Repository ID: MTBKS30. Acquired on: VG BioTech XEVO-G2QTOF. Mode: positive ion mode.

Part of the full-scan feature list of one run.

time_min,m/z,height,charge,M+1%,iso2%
10.91,279.231,4.0e2,-,-,-
10.91,223.987,3.3e2,-,-,-
10.91,333.309,2.4e2,-,-,-
10.91,235.140,1.8e2,-,-,-
10.91,767.491,1.4e2,-,-,-
10.91,790.593,1.1e2,-,-,-
10.92,255.234,4.8e2,-,-,-
10.92,503.331,4.6e2,-,-,-
10.92,438.381,4.1e2,1,35,-
10.92,268.079,4.0e2,-,-,-
10.92,373.261,3.3e2,-,-,-
10.92,352.327,3.3e2,-,-,-
10.92,282.251,2.4e2,-,-,-
10.92,635.414,2.1e2,-,-,-
10.92,299.252,2.1e2,-,-,-
10.92,235.201,1.9e2,-,-,-
10.92,723.458,1.7e2,-,-,-
10.92,112.518,1.5e2,-,-,-
10.93,249.256,4.8e2,-,-,-
10.93,153.128,3.6e2,-,-,-
10.93,265.252,3.0e2,-,-,-
10.93,570.452,2.3e2,-,-,-
10.93,279.096,2.1e2,-,-,-
10.93,465.386,1.8e2,-,-,-
10.93,526.445,1.8e2,-,-,-
10.93,239.238,1.4e2,-,-,-
10.93,449.107,1.3e2,-,-,-
10.93,95.085,1.1e2,-,-,-
10.94,591.385,3.7e2,1,25,-
10.94,240.162,3.6e2,-,-,-
10.94,295.228,2.9e2,-,-,-
10.94,333.301,2.8e2,-,-,-
10.94,227.200,2.6e2,-,-,-
10.94,511.268,2.3e2,-,-,-
10.94,265.257,2.2e2,-,-,-
10.94,182.983,2.0e2,-,-,-
10.94,553.431,1.9e2,-,-,-
10.94,378.327,1.9e2,-,-,-
10.94,195.120,1.7e2,-,-,-
10.94,235.133,1.5e2,-,-,-
10.94,139.985,1.4e2,-,-,-
10.94,378.358,1.4e2,-,-,-
10.97,415.284,4.9e2,-,-,-
10.97,547.358,4.2e2,-,-,-
10.97,371.257,3.0e2,-,-,-
10.97,142.095,1.6e2,-,-,-
10.97,394.342,1.4e2,-,-,-
10.97,378.346,1.3e2,-,-,-
10.97,441.116,1.2e2,-,-,-
10.97,102.091,1.2e2,-,-,-
10.97,88.076,1.2e2,-,-,-
10.97,109.103,1.1e2,-,-,-
10.99,236.141,2.7e2,-,-,-
10.99,679.447,2.5e2,-,-,-
10.99,136.022,2.3e2,-,-,-
11.00,528.242,1.9e2,-,-,-
11.00,89.506,1.8e2,-,-,-
11.00,191.959,1.6e2,-,-,-
11.00,199.207,1.6e2,-,-,-
11.00,181.088,1.3e2,-,-,-
11.00,169.091,1.1e2,-,-,-
11.01,100.076,2.2e2,-,-,-
11.01,207.164,2.1e2,-,-,-
11.01,425.161,1.9e2,-,-,-
11.01,285.276,1.8e2,-,-,-
11.01,614.481,1.8e2,-,-,-
11.01,269.245,1.5e2,-,-,-
11.01,109.100,1.5e2,-,-,-
11.01,223.990,1.4e2,-,-,-
11.02,187.126,3.2e2,-,-,-
11.02,236.145,2.6e2,-,-,-
11.02,111.522,1.6e2,-,-,-
11.02,367.188,1.6e2,-,-,-
11.02,123.117,1.4e2,-,-,-
11.02,547.351,1.2e2,-,-,-
11.04,149.027,3.3e2,-,-,-
11.04,184.138,2.4e2,-,-,-
11.04,251.184,2.3e2,-,-,-
11.04,199.178,1.5e2,-,-,-
11.04,280.234,1.1e2,-,-,-
11.05,767.504,1.2e2,-,-,-
11.06,563.191,2.6e2,-,-,-
11.06,170.094,2.1e2,-,-,-
11.06,354.409,2.1e2,-,-,-
11.08,367.193,2.5e2,-,-,-
11.08,100.073,2.3e2,-,-,-
11.08,409.160,1.8e2,-,-,-
11.11,225.166,4.2e2,-,-,-
11.11,279.092,2.8e2,-,-,-
11.11,315.260,2.2e2,-,-,-
11.12,240.158,4.9e2,-,-,-
11.12,609.271,4.0e2,1,27,-
11.12,295.224,2.1e2,-,-,-
11.13,153.138,4.1e2,-,-,-
11.13,140.106,1.4e2,-,-,-
11.13,337.212,1.4e2,-,-,-
11.15,200.165,2.9e2,-,-,-
11.15,265.250,1.6e2,-,-,-
11.15,171.102,1.1e2,-,-,-
11.16,293.217,2.0e2,-,-,-
11.16,102.091,1.9e2,-,-,-
11.16,102.073,1.8e2,-,-,-
11.16,125.086,1.3e2,-,-,-
11.16,59.060,1.1e2,-,-,-
11.17,335.197,3.1e2,-,-,-
11.17,207.157,3.0e2,-,-,-
11.17,187.129,2.5e2,-,-,-
11.17,200.132,1.8e2,-,-,-
11.17,112.086,1.7e2,-,-,-
11.18,525.232,1.9e2,-,-,-
11.18,595.292,1.8e2,-,-,-
11.18,103.955,1.3e2,-,-,-
11.18,295.233,1.2e2,-,-,-
11.19,605.406,1.5e2,-,-,-
11.20,202.179,3.8e2,-,-,-
11.23,143.124,4.6e2,-,-,-
11.23,235.178,4.1e2,-,-,-
11.23,289.146,2.0e2,-,-,-
11.23,473.318,1.7e2,-,-,-
11.23,693.467,1.4e2,-,-,-
11.23,234.964,1.3e2,-,-,-
11.25,184.132,3.8e2,-,-,-
11.25,184.988,2.6e2,-,-,-
11.25,565.143,2.4e2,-,-,-
11.25,334.309,2.0e2,-,-,-
11.25,182.191,1.7e2,-,-,-
11.25,499.102,1.3e2,-,-,-
11.25,413.168,1.1e2,-,-,-
11.26,158.115,2.0e2,-,-,-
11.26,129.110,1.7e2,-,-,-
11.26,297.238,1.2e2,-,-,-
11.27,114.091,1.5e2,-,-,-
11.27,70.067,1.3e2,-,-,-
11.27,242.284,1.1e2,-,-,-
11.28,146.980,4.3e2,-,-,-
11.28,199.178,1.6e2,-,-,-
11.29,200.128,3.5e2,-,-,-
11.29,279.228,2.1e2,-,-,-
11.29,275.127,1.2e2,-,-,-
11.30,363.159,1.5e2,-,-,-
11.30,284.300,1.2e2,-,-,-
11.31,171.146,4.8e2,-,-,-
11.31,254.152,2.7e2,-,-,-
11.31,102.076,1.5e2,-,-,-
11.31,349.188,1.5e2,-,-,-
11.32,187.124,3.2e2,-,-,-
11.32,236.142,1.9e2,-,-,-
11.32,234.959,1.1e2,-,-,-
11.34,367.187,2.9e2,1,23,-
11.34,425.159,2.2e2,-,-,-
11.34,399.190,1.8e2,-,-,-
11.34,226.180,1.7e2,-,-,-
11.34,251.183,1.6e2,-,-,-
11.34,321.133,1.2e2,-,-,-
11.34,525.223,3.7e2,1,55,-
11.34,100.076,2.8e2,-,-,-
11.34,297.244,1.7e2,-,-,-
11.34,565.136,1.5e2,-,-,-
11.34,541.215,1.5e2,-,-,-
11.38,200.122,2.2e2,-,-,-
11.38,610.187,1.9e2,-,-,-
11.38,112.017,1.9e2,-,-,-
11.38,130.154,1.4e2,-,-,-
11.38,391.294,1.3e2,-,-,-
11.39,335.197,4.4e2,-,-,-
11.39,354.405,2.0e2,-,-,-
11.39,441.255,1.2e2,-,-,-
11.40,254.157,2.9e2,-,-,-
11.40,255.160,1.1e2,-,-,-
11.41,565.148,2.8e2,-,-,-
11.41,646.267,1.6e2,-,-,-
11.41,60.045,1.2e2,-,-,-
11.42,351.194,3.2e2,-,-,-
11.42,353.204,2.6e2,-,-,-
11.42,170.096,1.7e2,-,-,-
11.43,184.134,2.8e2,-,-,-
11.43,235.181,2.5e2,-,-,-
11.43,191.961,1.7e2,-,-,-
11.43,429.246,1.6e2,-,-,-
11.43,311.126,1.2e2,-,-,-
11.43,88.073,1.2e2,-,-,-
11.45,365.174,2.6e2,-,-,-
11.45,70.065,1.6e2,-,-,-
11.45,367.198,1.4e2,-,-,-
11.45,384.354,1.3e2,-,-,-
11.46,310.316,3.2e2,-,-,-
11.46,381.167,2.4e2,-,-,-
11.46,409.164,2.0e2,-,-,-
11.46,363.150,1.7e2,-,-,-
11.46,189.963,2.5e2,-,-,-
11.46,236.146,2.0e2,-,-,-
11.46,349.169,1.8e2,-,-,-
11.46,350.177,1.6e2,-,-,-
11.46,633.107,1.4e2,-,-,-
11.46,200.162,1.4e2,-,-,-
11.46,182.191,1.3e2,-,-,-
11.48,236.964,2.0e2,-,-,-
11.51,941.613,4.9e2,1,57,-
11.51,512.812,1.9e2,-,-,-
11.51,501.848,1.6e2,-,-,-
